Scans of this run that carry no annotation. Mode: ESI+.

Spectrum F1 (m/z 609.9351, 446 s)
+++, >40%: 608.365, 607.373
++, 10-40%: 575.339, 81.030, 331.228, 158.962, 336.924, 215.142, 186.915, 117.091, 323.083, 398.775, 393.343, 204.152

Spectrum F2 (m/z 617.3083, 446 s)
+++, >40%: 617.306, 613.925
++, 10-40%: 315.096, 613.414
+, <10%: 614.438, 614.401, 615.415, 259.032, 612.915, 615.458, 612.787, 133.090, 543.225, 331.095

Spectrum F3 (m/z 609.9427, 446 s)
+++, >40%: 608.380, 273.192, 215.144, 117.090, 607.425, 244.169
++, 10-40%: 302.210, 175.128, 200.955, 81.030, 186.019, 209.060, 99.081, 604.805

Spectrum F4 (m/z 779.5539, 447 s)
+++, >40%: 779.554
++, 10-40%: 337.099, 776.478, 226.948, 255.890
+, <10%: 775.434, 244.874, 775.528, 777.944, 322.882, 222.084, 225.125, 688.828, 652.920

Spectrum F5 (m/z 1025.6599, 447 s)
+++, >40%: 1025.657
++, 10-40%: 226.956
+, <10%: 87.042, 979.648, 980.670, 410.775, 321.252, 819.044, 819.802, 1023.671, 363.192, 886.530, 289.171, 326.817

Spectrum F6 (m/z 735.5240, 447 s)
+++, >40%: 735.527
++, 10-40%: 421.242
+, <10%: 452.808, 733.523, 226.950, 627.202, 396.483, 557.179, 682.882, 556.472, 425.218, 196.121, 89.057, 254.888

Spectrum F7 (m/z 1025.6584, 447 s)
+++, >40%: 1025.661
+, <10%: 87.045, 1021.710, 337.104, 1023.114, 980.676, 371.260, 443.065, 1021.610, 344.135, 377.940, 1023.594, 868.898, 933.654

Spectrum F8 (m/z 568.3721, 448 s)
+++, >40%: 568.370
++, 10-40%: 565.370, 158.961, 487.977
+, <10%: 362.925, 226.920, 188.146, 112.124, 182.113, 251.120, 531.314, 566.411, 87.045, 321.233

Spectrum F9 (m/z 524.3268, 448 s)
+++, >40%: 524.327
++, 10-40%: 521.330
+, <10%: 522.377, 87.045, 128.952, 501.821, 522.608, 142.034, 142.942, 522.341, 171.095, 207.097, 371.115, 481.378

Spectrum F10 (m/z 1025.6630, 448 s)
+++, >40%: 1025.665
++, 10-40%: 226.951, 979.665
+, <10%: 1021.706, 933.658, 1023.686, 393.248, 759.246, 372.256, 224.001, 1020.739, 235.147, 990.839, 606.406

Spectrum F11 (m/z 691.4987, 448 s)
+++, >40%: 691.495
++, 10-40%: 689.356, 689.470, 226.954, 365.143, 337.101
+, <10%: 204.956, 329.119, 495.887, 413.202, 536.359, 273.128, 289.147, 357.298

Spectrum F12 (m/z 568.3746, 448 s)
+++, >40%: 226.951, 545.376, 565.393, 158.968, 565.342, 315.186, 362.921
++, 10-40%: 531.306, 200.118, 233.100, 564.895, 255.117, 194.115, 566.509

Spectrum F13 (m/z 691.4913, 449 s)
+++, >40%: 691.495
++, 10-40%: 689.466
+, <10%: 689.376, 337.113, 685.417, 311.186, 352.899, 134.059, 688.476, 689.953, 200.950, 117.090, 186.126, 474.693

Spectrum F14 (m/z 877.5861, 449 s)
+++, >40%: 877.590
+, <10%: 226.948, 875.546, 451.269, 685.167, 874.557, 559.533, 781.807, 875.601, 505.305, 294.941, 501.899, 650.456, 872.636

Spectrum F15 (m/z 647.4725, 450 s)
+++, >40%: 337.105, 647.470
+, <10%: 250.120, 338.097, 101.025, 186.912

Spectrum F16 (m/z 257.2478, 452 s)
+++, >40%: 257.245
++, 10-40%: 103.078, 85.100, 123.115, 131.104, 191.170, 89.062
+, <10%: 111.118, 79.057, 117.088, 111.104, 83.086, 163.076, 174.153

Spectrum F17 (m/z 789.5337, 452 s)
+++, >40%: 789.537
+, <10%: 786.567, 787.477, 164.930, 476.320, 470.312, 377.237, 776.604, 623.016, 770.489, 310.287, 475.309, 493.237, 735.232

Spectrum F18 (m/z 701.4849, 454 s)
+++, >40%: 701.481
+, <10%: 698.972, 226.953, 117.091, 309.279, 164.929, 158.960, 695.953, 561.508, 699.492, 664.388, 138.125, 166.128, 628.317

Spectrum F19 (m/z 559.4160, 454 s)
+++, >40%: 559.416
++, 10-40%: 301.210, 209.101, 219.146, 557.321, 226.951, 557.423, 519.288, 379.300, 520.334, 215.126
+, <10%: 399.309, 90.976, 217.110

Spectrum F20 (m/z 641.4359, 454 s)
+++, >40%: 641.436
++, 10-40%: 325.198
+, <10%: 117.091, 337.105, 639.437, 639.380, 301.205, 638.886, 326.206, 227.133, 233.179, 639.248, 611.901, 630.438

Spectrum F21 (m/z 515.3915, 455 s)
+++, >40%: 515.389
+, <10%: 113.920, 513.376, 158.968, 472.886, 472.738, 478.354, 404.746, 444.935, 325.951, 499.122, 151.075, 175.112, 366.148

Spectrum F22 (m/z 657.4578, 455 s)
+++, >40%: 657.457
+, <10%: 338.110, 164.930, 375.197, 530.369, 587.294, 459.265, 128.956, 207.112, 537.327, 655.425, 654.386, 540.814, 487.368

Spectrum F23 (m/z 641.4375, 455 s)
+++, >40%: 641.438
++, 10-40%: 325.200
+, <10%: 337.107, 215.145, 638.963, 630.955, 630.449, 426.260, 81.036, 230.156, 186.112, 326.207, 254.900, 505.812

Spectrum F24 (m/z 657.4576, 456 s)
+++, >40%: 657.457
+, <10%: 619.863, 337.112, 375.201, 311.281, 654.467, 345.194, 655.386, 655.450, 226.057, 654.370, 87.044, 158.958, 163.001

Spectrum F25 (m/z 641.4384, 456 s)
+++, >40%: 641.438
+, <10%: 325.197, 337.105, 215.143, 273.190, 630.941, 638.950, 411.364, 244.168, 338.113, 638.930, 117.088, 315.749, 634.566

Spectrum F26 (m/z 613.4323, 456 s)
+++, >40%: 613.431
++, 10-40%: 611.416
+, <10%: 611.902, 610.346, 317.180, 129.016, 305.147, 336.111, 125.063, 610.869, 609.888, 593.516, 169.123, 197.152

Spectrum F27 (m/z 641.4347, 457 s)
+++, >40%: 641.437
+, <10%: 215.146, 337.106, 638.963, 639.458, 175.133, 325.203, 226.952, 186.130, 244.165, 81.035, 630.443, 338.111, 447.301

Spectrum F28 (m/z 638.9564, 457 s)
+++, >40%: 389.253, 325.196, 337.108, 638.958, 157.120, 636.491, 447.293, 637.401
++, 10-40%: 418.771, 635.467, 177.058, 158.966, 215.143, 502.910

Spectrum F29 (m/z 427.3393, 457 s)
+++, >40%: 427.336
+, <10%: 95.083, 226.948, 425.330, 393.354, 404.779, 324.203, 380.258, 259.173, 326.222, 245.187, 253.193, 365.092, 127.120

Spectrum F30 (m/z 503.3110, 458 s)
+++, >40%: 503.310
++, 10-40%: 483.365, 373.177, 243.035, 501.321, 501.371, 313.276
+, <10%: 299.113, 431.240, 429.231, 365.140, 281.763, 271.109, 438.275

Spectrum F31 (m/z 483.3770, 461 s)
+++, >40%: 481.350, 483.376
+, <10%: 83.087, 386.340, 101.097, 449.340, 457.340, 169.989, 191.104, 222.872

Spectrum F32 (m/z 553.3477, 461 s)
+++, >40%: 551.317
++, 10-40%: 550.619, 551.399
+, <10%: 551.627, 230.110, 451.253, 483.390, 550.820, 517.135, 251.153, 495.160, 133.084, 193.077, 242.973

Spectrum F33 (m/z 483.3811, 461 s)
+++, >40%: 483.377, 481.356
+, <10%: 481.237, 175.132, 481.551, 203.069, 128.957, 239.244, 451.413, 189.099, 253.228, 464.345, 405.749, 447.174

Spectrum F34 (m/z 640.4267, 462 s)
+++, >40%: 640.423
++, 10-40%: 337.104, 325.200, 117.092
+, <10%: 215.143, 636.917, 186.131, 185.114, 327.205, 637.549, 243.127, 603.497, 328.902, 331.240

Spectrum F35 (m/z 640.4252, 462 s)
+++, >40%: 640.427
++, 10-40%: 325.198, 337.107, 115.077, 117.090, 637.362
+, <10%: 215.141, 93.930, 505.333, 365.130, 243.161, 637.424, 638.445, 487.776

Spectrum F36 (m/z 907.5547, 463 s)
+++, >40%: 907.555
++, 10-40%: 226.949, 755.944
+, <10%: 415.284, 430.914, 702.852, 498.903, 904.640, 160.023, 271.152, 703.429, 445.316, 699.392, 905.570

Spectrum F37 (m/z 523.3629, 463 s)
+++, >40%: 523.359
++, 10-40%: 521.320
+, <10%: 520.313, 521.376, 520.821, 445.322, 521.517, 520.279, 166.089, 268.971, 483.350, 489.339, 261.113, 339.868

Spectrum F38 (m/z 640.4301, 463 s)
+++, >40%: 640.427
++, 10-40%: 325.201, 337.104
+, <10%: 326.208, 638.893, 637.431, 99.024, 637.950, 311.119, 597.438, 358.914, 369.889, 283.176, 322.875

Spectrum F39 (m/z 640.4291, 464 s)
+++, >40%: 640.431
++, 10-40%: 337.104
+, <10%: 325.195, 637.407, 638.417, 559.449, 173.115, 575.850, 326.214, 637.548, 408.882, 638.467, 325.160, 637.944

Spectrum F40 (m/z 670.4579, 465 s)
+++, >40%: 670.453
+, <10%: 668.513, 667.975, 325.210, 667.519, 660.456, 667.807, 487.363, 227.122, 525.370, 215.149, 272.154, 322.087, 443.333

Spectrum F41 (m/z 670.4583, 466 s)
+++, >40%: 670.458
+, <10%: 668.483, 325.197, 667.510, 668.014, 186.124, 667.970, 117.090, 81.029, 175.130, 668.946, 667.773, 226.949, 295.211

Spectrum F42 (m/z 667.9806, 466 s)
+++, >40%: 337.105, 365.135, 664.479, 325.203, 524.470, 665.488, 102.045, 338.128, 226.953, 460.911, 653.422, 113.135, 244.163
++, 10-40%: 523.472

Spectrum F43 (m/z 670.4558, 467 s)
+++, >40%: 670.459
+, <10%: 668.481, 353.071, 244.166, 365.133, 668.401, 311.293, 325.193, 117.092, 667.444, 226.955, 186.126, 108.083, 273.169

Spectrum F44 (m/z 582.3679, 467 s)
+++, >40%: 582.373
+, <10%: 379.912, 274.145, 506.861, 557.359, 467.331, 323.192, 579.874, 169.082, 279.215, 421.342, 545.859, 575.380, 157.117

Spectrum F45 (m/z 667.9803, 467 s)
+++, >40%: 523.480, 524.478, 226.946, 667.979, 365.134, 494.796, 525.485
++, 10-40%: 603.407, 664.411, 521.352, 666.417, 117.090, 331.209, 664.462

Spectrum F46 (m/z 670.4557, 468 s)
+++, >40%: 670.458
+, <10%: 667.976, 365.141, 667.435, 668.527, 175.130, 667.849, 667.536, 186.120, 394.409, 667.497, 331.240, 488.324, 564.527

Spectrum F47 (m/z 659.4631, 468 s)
+++, >40%: 117.089, 186.127
++, 10-40%: 233.174, 215.145, 175.133, 447.289, 157.101, 657.412, 522.527, 657.450, 215.119, 333.334, 621.426, 657.382

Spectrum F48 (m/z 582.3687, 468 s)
+++, >40%: 582.367
+, <10%: 579.429, 580.396, 88.047, 203.123, 559.363, 242.844, 560.362, 560.914, 580.136, 226.958, 322.275, 546.369, 198.094

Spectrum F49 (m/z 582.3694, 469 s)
+++, >40%: 582.368
+, <10%: 87.045, 580.395, 230.141, 200.121, 446.548, 184.983, 579.371, 559.862, 545.830, 321.236, 579.897, 244.944, 388.847

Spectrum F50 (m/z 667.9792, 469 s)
+++, >40%: 667.978, 665.450, 215.144, 175.133, 325.203, 666.412, 81.032, 313.199, 523.471, 598.410, 665.500, 302.210
++, 10-40%: 233.179, 621.419

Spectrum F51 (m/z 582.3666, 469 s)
+++, >40%: 582.367
+, <10%: 87.044, 579.385, 559.881, 580.390, 545.362, 579.895, 580.357, 258.170, 560.373, 546.362, 580.423, 239.005, 81.039

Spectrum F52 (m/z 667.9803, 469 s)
+++, >40%: 667.972, 244.162, 117.091, 666.420, 659.473, 175.128, 524.493, 523.458, 665.455, 389.265, 487.319, 597.409, 621.402
++, 10-40%: 273.185

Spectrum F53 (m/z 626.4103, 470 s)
+++, >40%: 626.413
++, 10-40%: 603.411
+, <10%: 622.945, 325.193, 447.298, 352.905, 623.395, 273.178, 623.332, 226.953, 599.838, 76.076, 557.429, 623.466

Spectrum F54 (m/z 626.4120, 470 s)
+++, >40%: 626.411
+, <10%: 203.127, 623.942, 261.107, 603.407, 599.651, 111.123, 258.160, 594.618, 602.366, 356.940, 226.956, 388.742, 623.492

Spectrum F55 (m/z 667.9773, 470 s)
+++, >40%: 667.982, 665.447, 506.342, 215.144, 81.033, 665.491, 302.203, 117.090, 357.266, 175.133, 666.206, 365.142, 447.289, 226.956

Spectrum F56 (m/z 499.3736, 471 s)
+++, >40%: 499.378
++, 10-40%: 226.954, 497.319, 362.939, 457.296
+, <10%: 158.964, 132.081, 111.118, 261.044, 177.117, 435.123, 140.065, 93.071, 230.139

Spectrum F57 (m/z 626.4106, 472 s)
+++, >40%: 626.411
++, 10-40%: 623.389, 623.432, 623.354, 226.955, 261.110
+, <10%: 624.435, 115.079, 623.477, 623.923, 337.101, 365.135, 509.344, 287.185

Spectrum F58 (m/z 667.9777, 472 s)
+++, >40%: 667.987, 665.470, 175.131, 524.486, 365.111, 366.140, 523.474, 407.203, 184.885, 313.200, 115.077, 325.199, 330.198, 354.227

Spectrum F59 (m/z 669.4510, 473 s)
+++, >40%: 669.452
++, 10-40%: 659.970
+, <10%: 666.445, 667.454, 667.093, 407.211, 666.981, 337.101, 602.943, 186.120, 226.954, 325.198, 651.695, 617.310

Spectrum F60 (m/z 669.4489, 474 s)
+++, >40%: 669.448
++, 10-40%: 666.964
+, <10%: 226.955, 667.471, 365.136, 325.199, 617.310, 407.209, 244.165, 666.409, 185.119, 536.393, 337.109, 667.801

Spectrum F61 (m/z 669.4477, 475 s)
+++, >40%: 669.450
++, 10-40%: 667.479
+, <10%: 666.444, 325.199, 407.201, 365.138, 175.132, 366.137, 407.165, 215.139, 497.459, 87.040, 140.068, 666.950

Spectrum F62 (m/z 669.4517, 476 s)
+++, >40%: 669.449
+, <10%: 325.196, 667.492, 667.407, 666.740, 117.092, 658.482, 572.778, 667.447, 216.922, 365.128, 667.095, 666.686, 328.215

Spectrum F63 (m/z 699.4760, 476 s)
+++, >40%: 699.472
++, 10-40%: 540.454, 226.951, 184.889, 233.085, 430.915
+, <10%: 697.474, 337.104, 561.514, 541.473, 634.461, 186.121, 245.136, 667.455

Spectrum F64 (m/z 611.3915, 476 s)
+++, >40%: 611.385
++, 10-40%: 158.967, 609.411, 459.330, 87.043, 608.076, 609.475
+, <10%: 95.081, 262.880, 413.156, 105.946, 283.286, 425.331, 588.893

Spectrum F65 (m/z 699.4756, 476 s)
+++, >40%: 699.479
++, 10-40%: 117.092, 697.455
+, <10%: 430.918, 337.101, 540.464, 696.781, 226.954, 697.527, 93.069, 362.927, 233.184, 696.994, 697.933

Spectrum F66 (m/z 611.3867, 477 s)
+++, >40%: 611.390
++, 10-40%: 87.046, 608.910, 337.108
+, <10%: 609.327, 479.257, 139.079, 101.061, 516.297, 608.695, 200.951, 474.973, 609.407, 452.826

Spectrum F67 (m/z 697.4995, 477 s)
+++, >40%: 337.100, 226.950
++, 10-40%: 371.242, 683.797, 158.969, 694.564, 574.875, 338.882, 688.997, 204.091, 311.283, 660.935, 657.397, 138.057

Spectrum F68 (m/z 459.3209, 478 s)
+++, >40%: 459.323
+, <10%: 457.305, 164.931, 209.003, 147.117, 184.887, 233.983, 444.309, 457.385, 457.457, 140.149, 113.090, 293.105, 435.668

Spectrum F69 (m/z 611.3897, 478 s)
+++, >40%: 611.393
++, 10-40%: 609.401
+, <10%: 87.044, 608.900, 609.481, 588.886, 336.928, 465.961, 299.151, 404.921, 307.295, 403.287, 529.313, 200.954

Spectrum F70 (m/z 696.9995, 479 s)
+++, >40%: 697.000, 175.132, 226.954, 117.090
++, 10-40%: 337.113, 158.965, 695.457, 215.153, 244.168, 553.309, 688.990, 399.824, 694.485, 563.373

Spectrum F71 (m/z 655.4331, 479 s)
+++, >40%: 655.436, 338.107, 337.103
++, 10-40%: 652.409, 585.408, 339.112, 653.466
+, <10%: 224.070, 652.072, 652.939, 586.432, 563.377, 607.389, 90.975

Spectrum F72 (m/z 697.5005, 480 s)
+++, >40%: 117.090, 697.509, 175.132, 244.161, 273.194, 695.444, 389.258, 157.107
++, 10-40%: 302.214, 198.970, 459.335, 311.301, 337.300, 226.953

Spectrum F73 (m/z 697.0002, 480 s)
+++, >40%: 697.002, 117.093, 175.133, 505.336
++, 10-40%: 186.130, 215.141, 694.463, 226.952, 273.178, 693.397, 333.218, 331.234, 185.121, 233.177

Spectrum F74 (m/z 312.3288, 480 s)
+++, >40%: 312.329, 149.059
++, 10-40%: 270.278, 310.310
+, <10%: 243.179, 268.254, 134.087, 157.986, 296.274, 309.138, 111.118, 310.202, 243.943, 279.015

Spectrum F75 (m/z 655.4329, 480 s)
+++, >40%: 655.435
++, 10-40%: 338.109, 337.107, 585.413
+, <10%: 653.469, 586.416, 87.044, 653.430, 117.093, 632.932, 653.912, 339.095, 332.088, 587.423

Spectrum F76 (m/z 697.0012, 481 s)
+++, >40%: 244.168, 697.002, 215.144, 302.207, 175.132, 226.950
++, 10-40%: 447.290, 505.329, 117.093, 679.470, 688.994, 273.697, 693.467, 271.154

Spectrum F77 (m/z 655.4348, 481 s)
+++, >40%: 655.433
++, 10-40%: 585.410, 337.104, 338.110, 586.419
+, <10%: 607.397, 587.419, 87.044, 653.446, 339.111, 607.346, 652.949, 158.961, 229.145

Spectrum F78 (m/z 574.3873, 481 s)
+++, >40%: 574.393
++, 10-40%: 337.107, 571.356, 365.139, 261.107
+, <10%: 381.199, 264.921, 159.020, 129.009, 470.404, 540.019, 571.829, 572.400, 157.124

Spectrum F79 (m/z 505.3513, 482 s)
+++, >40%: 505.353
++, 10-40%: 463.359, 503.266, 502.340, 503.337, 184.888
+, <10%: 502.849, 302.967, 482.360, 502.297, 365.134, 186.893, 203.106, 481.366

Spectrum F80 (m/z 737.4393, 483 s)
+++, >40%: 337.105, 735.491
++, 10-40%: 735.450, 699.987, 421.233, 267.177, 226.951, 338.110, 496.328, 389.253, 375.272, 659.047
+, <10%: 701.488, 432.957

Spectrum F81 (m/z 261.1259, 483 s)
+++, >40%: 227.166, 98.983, 149.061, 188.108, 206.115, 119.084, 245.142

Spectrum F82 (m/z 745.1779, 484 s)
+++, >40%: 745.172
++, 10-40%: 247.829
+, <10%: 184.887, 742.532, 743.541, 324.988, 200.124, 563.201, 696.065, 526.368, 438.788, 472.911, 200.960, 226.950

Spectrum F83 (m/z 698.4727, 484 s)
+++, >40%: 698.473
++, 10-40%: 117.092
+, <10%: 695.975, 695.468, 430.907, 175.136, 696.472, 688.486, 688.999, 244.171, 101.101, 302.209, 226.953, 337.101

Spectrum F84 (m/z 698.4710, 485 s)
+++, >40%: 698.469
+, <10%: 186.126, 226.951, 430.922, 696.493, 695.992, 696.423, 337.109, 694.464, 338.159, 362.948, 447.325, 676.434, 695.590

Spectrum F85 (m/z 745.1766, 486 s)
+++, >40%: 745.183
++, 10-40%: 743.509, 244.178
+, <10%: 743.191, 554.874, 226.949, 267.184, 342.713, 350.235, 433.247, 742.830, 438.315, 684.451, 698.498

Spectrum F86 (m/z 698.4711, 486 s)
+++, >40%: 698.471
+, <10%: 688.497, 696.473, 302.215, 280.202, 621.413, 695.448, 696.004, 498.868, 447.289, 348.982, 185.114, 214.145, 430.904

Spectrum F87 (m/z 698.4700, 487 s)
+++, >40%: 698.471
++, 10-40%: 384.324
+, <10%: 696.495, 226.950, 665.585, 695.990, 213.109, 271.155, 311.293, 302.726, 603.401, 255.172, 339.307, 662.862

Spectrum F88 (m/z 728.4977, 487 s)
+++, >40%: 728.502
++, 10-40%: 725.498
+, <10%: 724.615, 726.009, 233.171, 726.484, 725.836, 725.342, 117.091, 175.133, 724.727, 184.885, 725.396, 585.534

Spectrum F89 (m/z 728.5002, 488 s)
+++, >40%: 728.500
+, <10%: 726.525, 726.032, 724.609, 725.611, 725.832, 175.132, 725.490, 726.167, 215.147, 115.075, 724.966, 725.409, 117.092

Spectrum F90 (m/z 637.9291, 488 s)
+++, >40%: 226.949, 637.939, 87.044, 337.103, 617.404, 184.890, 362.920, 90.979
++, 10-40%: 531.334, 311.290, 399.242, 635.446, 203.131, 612.362

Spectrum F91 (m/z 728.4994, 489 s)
+++, >40%: 728.498
+, <10%: 724.603, 726.022, 726.513, 725.837, 725.482, 101.098, 724.963, 186.127, 725.612, 244.164, 357.271, 726.467, 724.481

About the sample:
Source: Homo sapiens
Acquired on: maXis
Study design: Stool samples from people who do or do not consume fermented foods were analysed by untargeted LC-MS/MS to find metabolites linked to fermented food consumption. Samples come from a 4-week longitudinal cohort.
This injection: material: feces
Project: Danone fermentation study
